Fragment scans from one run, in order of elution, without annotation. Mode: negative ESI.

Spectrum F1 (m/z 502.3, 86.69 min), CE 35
[305.3, 100]

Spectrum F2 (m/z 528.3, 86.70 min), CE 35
[259.3, 6],[287.4, 4],[303.3, 54],[331.3, 100]

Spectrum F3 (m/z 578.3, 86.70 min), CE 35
[528.4, 100]

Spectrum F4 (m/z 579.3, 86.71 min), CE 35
[255.4, 14],[269.4, 3],[323.2, 12],[341.1, 53],[528.4, 100],[529.4, 55]

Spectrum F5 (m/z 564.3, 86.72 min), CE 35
[504.4, 100],[505.3, 21]

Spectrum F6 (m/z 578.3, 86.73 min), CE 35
[528.3, 100]

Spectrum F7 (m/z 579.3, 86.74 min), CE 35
[255.2, 11],[323.2, 13],[341.1, 35],[528.3, 100],[529.3, 56]

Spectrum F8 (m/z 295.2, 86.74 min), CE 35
[171.1, 54],[194.9, 7],[277.3, 100]

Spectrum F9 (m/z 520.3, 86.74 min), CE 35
[153.0, 4],[433.3, 100],[434.3, 36]

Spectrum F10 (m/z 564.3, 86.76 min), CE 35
[504.3, 100],[505.4, 11]

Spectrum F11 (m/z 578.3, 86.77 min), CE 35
[528.4, 100]

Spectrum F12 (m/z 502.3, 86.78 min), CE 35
[305.3, 100],[306.3, 35]

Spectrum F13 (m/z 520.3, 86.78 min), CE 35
[153.0, 3],[433.3, 100],[434.3, 26]

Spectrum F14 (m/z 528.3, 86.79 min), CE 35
[259.3, 3],[279.3, 4],[303.3, 34],[304.3, 7],[331.4, 100],[332.4, 27]

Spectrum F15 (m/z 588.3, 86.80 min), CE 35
[528.3, 100]

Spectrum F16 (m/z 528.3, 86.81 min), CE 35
[259.3, 4],[279.4, 4],[287.4, 3],[303.3, 28],[304.4, 8],[331.3, 100],[332.3, 25]

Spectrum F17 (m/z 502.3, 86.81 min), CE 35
[305.3, 100],[306.3, 37]

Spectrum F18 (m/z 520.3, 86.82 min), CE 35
[153.0, 4],[433.3, 100],[434.3, 26]

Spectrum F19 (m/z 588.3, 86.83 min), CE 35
[528.5, 16],[529.4, 100],[530.3, 31]

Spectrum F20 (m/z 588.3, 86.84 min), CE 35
[528.3, 100]

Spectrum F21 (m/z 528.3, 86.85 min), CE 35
[259.3, 4],[279.3, 4],[287.3, 4],[303.3, 24],[304.3, 6],[331.3, 100],[332.3, 28]

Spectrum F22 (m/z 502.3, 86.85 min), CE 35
[305.3, 100],[306.3, 39]

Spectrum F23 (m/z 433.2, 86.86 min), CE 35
[152.9, 100],[171.0, 7]

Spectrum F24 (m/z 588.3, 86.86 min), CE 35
[528.6, 15],[529.4, 100],[530.4, 25]

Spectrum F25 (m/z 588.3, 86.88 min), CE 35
[528.3, 100]

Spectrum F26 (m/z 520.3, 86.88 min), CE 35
[152.9, 4],[433.3, 100]

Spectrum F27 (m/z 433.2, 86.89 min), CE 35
[153.0, 100],[170.9, 4],[285.1, 3]

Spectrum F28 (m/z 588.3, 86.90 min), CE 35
[528.6, 18],[529.4, 100],[530.4, 39]

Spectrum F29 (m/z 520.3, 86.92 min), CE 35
[153.0, 3],[433.3, 100]

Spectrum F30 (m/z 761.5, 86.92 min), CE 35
[293.4, 13],[309.3, 4],[329.4, 17],[375.3, 3],[633.6, 3],[695.5, 8],[743.5, 100],[744.6, 3]

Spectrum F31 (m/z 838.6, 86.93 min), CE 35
[295.3, 40],[303.2, 17],[528.4, 100],[758.0, 3],[777.4, 5],[778.5, 6]

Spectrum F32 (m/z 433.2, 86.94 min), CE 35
[152.9, 100],[171.0, 4]

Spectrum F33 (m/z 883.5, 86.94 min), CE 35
[255.3, 7],[297.1, 5],[311.4, 4],[329.2, 100],[391.2, 23],[465.2, 41],[553.3, 25],[571.4, 20],[626.3, 4],[627.4, 39],[645.2, 7],[703.6, 11],[721.4, 13],[833.3, 6]

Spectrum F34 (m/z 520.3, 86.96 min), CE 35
[152.9, 3],[433.3, 100]

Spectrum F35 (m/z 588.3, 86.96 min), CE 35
[528.3, 100],[529.4, 20]

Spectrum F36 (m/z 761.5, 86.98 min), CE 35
[293.3, 17],[329.3, 11],[633.5, 3],[695.4, 7],[743.5, 100]

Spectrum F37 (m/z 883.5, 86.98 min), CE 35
[255.3, 7],[293.2, 4],[297.2, 6],[327.4, 4],[328.6, 17],[329.4, 100],[363.2, 3],[391.4, 12],[465.4, 33],[553.4, 14],[571.4, 23],[626.6, 11],[627.4, 30],[645.6, 6],[703.3, 9],[721.4, 20],[725.6, 4],[805.9, 3],[824.7, 5],[833.5, 5],[865.3, 4]

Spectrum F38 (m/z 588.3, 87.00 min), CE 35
[528.4, 100],[529.4, 17]

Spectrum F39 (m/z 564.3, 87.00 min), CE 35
[504.3, 100]

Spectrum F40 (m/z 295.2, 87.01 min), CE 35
[113.0, 7],[169.1, 4],[171.0, 6],[179.1, 45],[180.1, 8],[181.2, 10],[195.1, 56],[196.1, 14],[251.3, 16],[252.3, 3],[277.2, 100],[278.2, 42]

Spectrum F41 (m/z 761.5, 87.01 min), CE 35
[293.3, 15],[329.2, 14],[633.4, 3],[695.6, 8],[743.6, 100]

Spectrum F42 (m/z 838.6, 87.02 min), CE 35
[295.3, 39],[296.4, 3],[303.4, 12],[528.4, 100],[529.4, 11],[779.5, 4]

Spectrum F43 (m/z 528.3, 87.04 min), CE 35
[303.3, 16],[331.3, 100]

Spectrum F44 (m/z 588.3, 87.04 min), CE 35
[528.4, 100],[529.3, 23]

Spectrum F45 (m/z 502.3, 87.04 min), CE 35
[305.3, 100]

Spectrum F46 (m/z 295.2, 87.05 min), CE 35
[113.1, 9],[169.1, 5],[179.1, 43],[180.1, 8],[181.2, 9],[195.1, 62],[196.2, 12],[251.4, 19],[252.2, 6],[277.2, 100],[278.3, 37]

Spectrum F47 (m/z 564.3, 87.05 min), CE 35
[504.3, 100]

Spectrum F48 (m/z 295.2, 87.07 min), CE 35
[113.1, 4],[179.2, 32],[181.2, 6],[195.2, 50],[251.4, 10],[277.3, 100]

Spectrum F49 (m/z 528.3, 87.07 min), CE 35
[287.3, 3],[303.4, 19],[331.3, 100]

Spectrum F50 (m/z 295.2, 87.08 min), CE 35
[113.0, 11],[169.1, 4],[179.2, 46],[180.1, 7],[181.0, 13],[195.1, 58],[196.2, 21],[251.3, 21],[252.3, 5],[277.2, 100],[278.3, 40]

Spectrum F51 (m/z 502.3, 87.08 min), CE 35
[305.3, 100]

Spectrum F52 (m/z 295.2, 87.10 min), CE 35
[113.1, 6],[171.1, 4],[179.2, 25],[181.1, 8],[195.1, 55],[251.3, 12],[277.3, 100]

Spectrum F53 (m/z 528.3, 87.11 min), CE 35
[287.3, 3],[303.3, 20],[331.3, 100]

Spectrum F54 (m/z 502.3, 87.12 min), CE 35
[305.3, 100]

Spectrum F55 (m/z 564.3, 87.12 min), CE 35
[504.4, 100]

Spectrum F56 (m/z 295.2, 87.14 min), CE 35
[113.0, 5],[169.0, 4],[179.2, 36],[181.1, 6],[195.1, 63],[251.3, 13],[277.3, 100]

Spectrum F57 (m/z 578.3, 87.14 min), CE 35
[528.4, 100]

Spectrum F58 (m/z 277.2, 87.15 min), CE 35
[179.1, 6],[233.2, 100],[235.1, 5],[257.2, 8],[259.2, 38]

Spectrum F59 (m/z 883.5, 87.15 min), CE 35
[255.2, 14],[293.2, 4],[297.4, 5],[327.3, 9],[328.7, 17],[329.4, 100],[339.4, 5],[391.3, 16],[463.2, 4],[465.2, 67],[553.4, 16],[554.5, 5],[571.4, 15],[572.7, 5],[626.0, 5],[627.2, 35],[703.7, 6],[720.8, 9],[721.6, 10],[823.2, 6],[832.5, 7],[833.6, 7]

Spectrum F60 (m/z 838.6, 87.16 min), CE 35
[295.3, 41],[296.3, 35],[297.3, 9],[303.4, 16],[304.3, 11],[528.4, 53],[529.4, 100],[530.5, 38],[780.4, 12],[781.5, 4]

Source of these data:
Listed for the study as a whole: food metagenome, blank sample
MS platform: LTQ-FT (Thermo Fisher Scientific)
This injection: food: Pork hum; organism: food metagenome
Study: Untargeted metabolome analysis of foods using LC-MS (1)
